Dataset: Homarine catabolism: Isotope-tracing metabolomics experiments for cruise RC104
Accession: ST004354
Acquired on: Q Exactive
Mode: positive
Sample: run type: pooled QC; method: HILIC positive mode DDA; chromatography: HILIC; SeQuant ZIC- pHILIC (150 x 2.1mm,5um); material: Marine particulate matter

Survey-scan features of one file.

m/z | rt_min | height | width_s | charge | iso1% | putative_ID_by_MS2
165.0639 | 15.70 | 7.7e4 | 52 | - | - |
166.0460 | 16.01 | 9.0e5 | 10 | - | - |
95.0495 | 16.03 | 6.7e4 | 11 | - | - |
95.0495 | 16.19 | 6.5e4 | 11 | - | - |
165.0639 | 16.41 | 5.9e4 | 14 | - | - |
95.0495 | 16.43 | 6.3e4 | 7 | - | - |
95.0495 | 16.55 | 7.2e4 | 10 | - | - |
95.0496 | 16.76 | 1.1e5 | 23 | 1 | 8 |
102.0342 | 17.04 | 1.3e5 | 111 | - | - |
95.0496 | 17.07 | 7.6e4 | 12 | - | - |
82.5376 | 17.09 | 1.3e5 | 63 | - | - |
166.0460 | 17.19 | 7.6e5 | 6 | - | - |
165.0639 | 17.24 | 5.9e4 | 29 | - | - |
95.0495 | 17.31 | 7.1e4 | 16 | - | - |
166.0460 | 17.57 | 8.6e5 | 23 | - | - |
180.0443 | 18.09 | 2.7e5 | 551 | - | - |
95.0495 | 18.14 | 9.9e4 | 33 | 1 | 8 |
165.0639 | 18.16 | 6.5e4 | 64 | - | - |
95.0496 | 18.35 | 8.5e4 | 11 | - | - |
102.0342 | 18.54 | 1.2e5 | 161 | - | - |
82.5376 | 18.56 | 1.3e5 | 65 | - | - |
95.0495 | 18.56 | 8.8e4 | 9 | - | - |
95.0496 | 18.66 | 9.3e4 | 6 | - | - |
165.0639 | 18.75 | 5.9e4 | 24 | - | - |
95.0496 | 18.92 | 1.0e5 | 22 | - | - |
95.0495 | 19.20 | 1.0e5 | 16 | - | - |
175.1189 | 19.49 | 2.6e5 | 41 | 1 | 9 | Arginine, C6H14N4O2 [M+H]+
95.0495 | 19.56 | 1.1e5 | 9 | - | - |
165.0639 | 19.71 | 6.2e4 | 21 | - | - |
95.0495 | 19.77 | 1.1e5 | 16 | - | - |
88.0762 | 19.82 | 1.1e5 | 349 | - | - |
339.2639 | 20.01 | 6.2e4 | 400 | - | - |
84.0118 | 20.08 | 8.4e4 | 125 | - | - |
82.5376 | 20.30 | 1.4e5 | 104 | - | - |
95.0496 | 20.30 | 1.2e5 | 13 | - | - |
95.0496 | 20.51 | 1.3e5 | 10 | - | - |
84.0119 | 20.67 | 8.2e4 | 53 | - | - |
166.0709 | 20.70 | 6.2e4 | 46 | - | - |
95.0496 | 21.15 | 1.3e5 | 37 | - | - |
84.0119 | 21.29 | 7.2e4 | 11 | - | - |
95.0495 | 21.69 | 1.7e5 | 34 | - | - |
166.0709 | 21.69 | 6.0e4 | 31 | - | - |
84.0118 | 21.75 | 8.4e4 | 28 | - | - |
82.5376 | 21.90 | 1.8e5 | 122 | - | - |
84.0118 | 21.90 | 8.3e4 | 9 | - | - |
95.0495 | 22.06 | 1.7e5 | 10 | - | - |
95.0496 | 22.49 | 1.7e5 | 23 | - | - |
95.0495 | 22.58 | 1.7e5 | 5 | - | - |
143.0395 | 22.79 | 1.8e5 | 243 | - | - |
84.0118 | 22.82 | 1.1e5 | 23 | - | - |
119.0397 | 22.82 | 7.1e4 | 22 | - | - |
119.0397 | 22.93 | 7.9e4 | 10 | - | - |
165.0638 | 22.98 | 6.4e4 | 7 | - | - |
240.0218 | 23.03 | 7.1e4 | 473 | - | - |
118.0351 | 23.12 | 2.8e5 | 27 | - | - |
269.0102 | 23.12 | 1.4e5 | 103 | - | - |
125.0445 | 23.12 | 1.2e5 | 536 | - | - |
314.9974 | 23.12 | 1.2e5 | 90 | - | - |
313.0000 | 23.15 | 3.7e5 | 489 | - | - |
391.2837 | 23.15 | 1.2e5 | 6 | - | - |
140.0042 | 23.15 | 1.0e5 | 30 | 1 | 12 |
201.0389 | 23.17 | 6.8e4 | 162 | 1 | 19 |
167.0468 | 23.19 | 1.8e5 | 405 | - | - |
167.0493 | 23.19 | 7.5e4 | 69 | - | - |
125.0196 | 23.22 | 8.7e4 | 33 | 1 | 18 |
227.0180 | 23.22 | 6.7e4 | 96 | 1 | 16 |
84.0118 | 23.24 | 1.7e5 | 58 | - | - |
140.0042 | 23.24 | 1.3e5 | 32 | - | - |
124.0376 | 23.24 | 1.2e5 | 536 | - | - |
199.0413 | 23.26 | 2.4e5 | 216 | 1 | 4 |
102.0342 | 23.26 | 1.4e5 | 179 | - | - |
126.0413 | 23.26 | 1.1e5 | 537 | - | - |
97.9917 | 23.29 | 1.6e6 | 540 | - | - |
181.0307 | 23.29 | 1.1e6 | 517 | 1 | 3 |
165.0700 | 23.29 | 3.9e5 | 94 | 1 | 18 |
197.0083 | 23.29 | 3.4e5 | 520 | 1 | 14 |
239.0212 | 23.29 | 2.0e5 | 480 | 1 | 4 |
231.9828 | 23.29 | 1.1e5 | 487 | - | - |
151.0351 | 23.29 | 6.5e4 | 85 | - | - |
141.0507 | 23.31 | 4.3e6 | 535 | 1 | 4 |
166.0460 | 23.31 | 1.4e6 | 375 | - | - |
168.0436 | 23.31 | 2.0e5 | 394 | - | - |
182.0236 | 23.33 | 1.6e5 | 544 | - | - |
159.0155 | 23.33 | 6.7e4 | 51 | - | - |
155.9817 | 23.36 | 3.3e5 | 66 | - | - |
182.0315 | 23.36 | 2.7e5 | 55 | - | - |
391.2837 | 23.36 | 9.1e4 | 5 | - | - |
259.1472 | 23.38 | 5.0e5 | 97 | 1 | 15 |
225.0205 | 23.38 | 2.3e5 | 79 | - | - |
318.1118 | 23.38 | 1.2e5 | 114 | 1 | 15 |
157.0284 | 23.38 | 9.1e4 | 93 | - | - |
173.9923 | 23.38 | 7.5e4 | 49 | 1 | 15 |
184.0566 | 23.38 | 6.9e4 | 70 | 1 | 17 |
142.0516 | 23.40 | 5.4e5 | 530 | - | - |
125.0196 | 23.40 | 9.2e4 | 38 | - | - |
200.0421 | 23.40 | 6.8e4 | 74 | - | - |
83.0380 | 23.40 | 6.4e4 | 24 | - | - |
82.0143 | 23.42 | 9.3e5 | 76 | - | - |
118.0351 | 23.42 | 3.6e5 | 17 | - | - |
158.0148 | 23.42 | 2.8e5 | 54 | - | - |
143.0301 | 23.42 | 2.4e5 | 59 | 1 | 14 |
314.0003 | 23.42 | 9.0e4 | 69 | 1 | 18 |
160.0123 | 23.42 | 7.8e4 | 49 | - | - |
132.9658 | 23.42 | 7.6e4 | 42 | - | - |
240.9980 | 23.45 | 6.9e4 | 52 | - | - |
396.9697 | 23.47 | 5.8e4 | 94 | - | - |
60.0451 | 23.52 | 4.3e5 | 49 | - | - |
182.0774 | 23.56 | 1.8e5 | 131 | 1 | 15 |
116.0021 | 23.59 | 2.0e5 | 74 | - | - |
176.0253 | 23.61 | 6.5e4 | 46 | - | - |
100.0247 | 23.64 | 2.3e6 | 64 | 1 | 12 |
118.0351 | 23.64 | 4.3e5 | 32 | 1 | 13 |
83.0151 | 23.64 | 1.4e5 | 29 | - | - |
119.0397 | 23.64 | 1.1e5 | 46 | - | - |
159.0614 | 23.64 | 6.8e4 | 50 | - | - |
120.0237 | 23.64 | 6.4e4 | 61 | - | - |
391.2836 | 23.66 | 1.5e5 | 6 | 1 | 23 |
237.9871 | 23.68 | 1.0e5 | 456 | - | - |
95.0443 | 23.71 | 2.6e5 | 20 | - | - |
179.9966 | 23.75 | 6.9e4 | 21 | - | - |
195.9742 | 23.78 | 6.4e4 | 24 | - | - |
140.0167 | 23.82 | 8.9e4 | 10 | - | - |
73.5323 | 23.82 | 6.8e4 | 76 | - | - |
220.9193 | 23.84 | 6.9e4 | 23 | - | - |
222.9524 | 23.87 | 7.2e4 | 19 | 1 | 25 |
95.0495 | 23.89 | 7.3e5 | 39 | - | - |
219.9892 | 23.89 | 8.0e4 | 23 | - | - |
83.0380 | 23.89 | 6.9e4 | 23 | - | - |
140.0168 | 23.90 | 1.4e5 | 25 | 1 | 10 |
96.9577 | 23.92 | 2.9e5 | 31 | - | - |
98.9907 | 23.92 | 9.2e4 | 33 | - | - |
244.9343 | 23.94 | 1.5e5 | 29 | - | - |
288.9241 | 23.94 | 7.5e4 | 25 | 1 | 29 |
260.9119 | 23.94 | 7.1e4 | 26 | - | - |
122.0064 | 23.96 | 2.2e6 | 34 | 1 | 13 |
137.9837 | 23.96 | 3.0e5 | 35 | - | - |
163.0327 | 23.96 | 2.7e5 | 27 | - | - |
350.8985 | 23.96 | 1.1e5 | 34 | - | - |
80.9803 | 23.96 | 8.8e4 | 40 | - | - |
140.9714 | 23.96 | 8.5e4 | 20 | - | - |
376.8778 | 23.96 | 6.4e4 | 30 | - | - |
95.0496 | 23.98 | 8.0e5 | 7 | - | - |
73.5322 | 23.98 | 6.1e4 | 6 | - | - |
161.9987 | 24.01 | 2.4e5 | 38 | - | - |
165.0120 | 24.01 | 1.7e5 | 27 | - | - |
284.9267 | 24.02 | 2.0e5 | 28 | 1 | 33 |
242.9140 | 24.02 | 7.1e4 | 39 | - | - |
120.9724 | 24.04 | 2.7e6 | 41 | 1 | 12 |
203.9555 | 24.04 | 2.0e5 | 36 | - | - |
187.9779 | 24.04 | 1.4e5 | 28 | 1 | 15 |
62.9856 | 24.04 | 6.4e4 | 16 | - | - |
128.9441 | 24.06 | 3.0e5 | 6 | - | - |
128.9801 | 24.06 | 9.7e4 | 8 | - | - |
215.0891 | 24.06 | 9.0e4 | 65 | - | - |
62.9793 | 24.06 | 6.5e4 | 13 | - | - |
136.9497 | 24.07 | 2.3e5 | 45 | - | - |
189.9572 | 24.07 | 1.1e5 | 26 | - | - |
484.8951 | 24.09 | 6.4e4 | 32 | - | - |
294.9122 | 24.10 | 6.3e4 | 10 | - | - |
163.9779 | 24.12 | 1.1e5 | 21 | - | - |
482.8422 | 24.14 | 6.1e4 | 22 | - | - |
416.8702 | 24.15 | 1.1e5 | 33 | - | - |
128.9798 | 24.15 | 1.1e5 | 5 | - | - |
119.0817 | 24.17 | 1.7e5 | 7 | - | - |
601.8464 | 24.17 | 9.6e4 | 6 | - | - |
95.0496 | 24.18 | 9.1e5 | 8 | - | - |
90.0918 | 24.18 | 9.4e4 | 8 | - | - |
486.8524 | 24.18 | 8.1e4 | 16 | - | - |
128.9806 | 24.20 | 1.0e5 | 10 | - | - |
180.9639 | 24.20 | 7.4e4 | 33 | - | - |
129.3324 | 24.21 | 1.5e5 | 9 | - | - |
413.8668 | 24.21 | 6.7e4 | 28 | - | - |
128.9258 | 24.23 | 1.1e5 | 6 | - | - |
418.8470 | 24.23 | 6.8e4 | 31 | - | - |
95.0496 | 24.25 | 8.6e5 | 6 | - | - |
128.9802 | 24.25 | 1.2e5 | 7 | - | - |
541.8136 | 24.25 | 8.4e4 | 12 | - | - |
336.8978 | 24.25 | 7.0e4 | 46 | - | - |
425.8526 | 24.25 | 6.3e4 | 24 | - | - |
360.8837 | 24.25 | 6.0e4 | 40 | - | - |
885.2946 | 24.27 | 7.4e4 | 8 | - | - |
571.8097 | 24.27 | 7.1e4 | 36 | - | - |
128.9697 | 24.27 | 6.0e4 | 4 | - | - |
253.9164 | 24.28 | 1.1e5 | 7 | - | - |
215.0865 | 24.28 | 6.2e4 | 47 | - | - |
128.9731 | 24.30 | 7.3e4 | 9 | - | - |
128.9365 | 24.30 | 7.2e4 | 8 | - | - |
266.9288 | 24.30 | 7.0e4 | 25 | - | - |
229.9497 | 24.31 | 1.7e5 | 28 | - | - |
391.2841 | 24.31 | 1.7e5 | 3 | - | - |
129.3332 | 24.31 | 1.6e5 | 15 | - | - |
402.8697 | 24.32 | 1.8e5 | 48 | - | - |
128.9263 | 24.34 | 1.4e5 | 10 | - | - |
128.9710 | 24.34 | 7.2e4 | 10 | - | - |
335.9138 | 24.34 | 6.8e4 | 30 | - | - |
480.8217 | 24.34 | 6.1e4 | 25 | - | - |
95.0496 | 24.35 | 8.1e5 | 7 | - | - |
588.8707 | 24.38 | 6.8e4 | 39 | - | - |
508.8348 | 24.38 | 6.7e4 | 30 | - | - |
581.8355 | 24.40 | 8.3e4 | 17 | - | - |
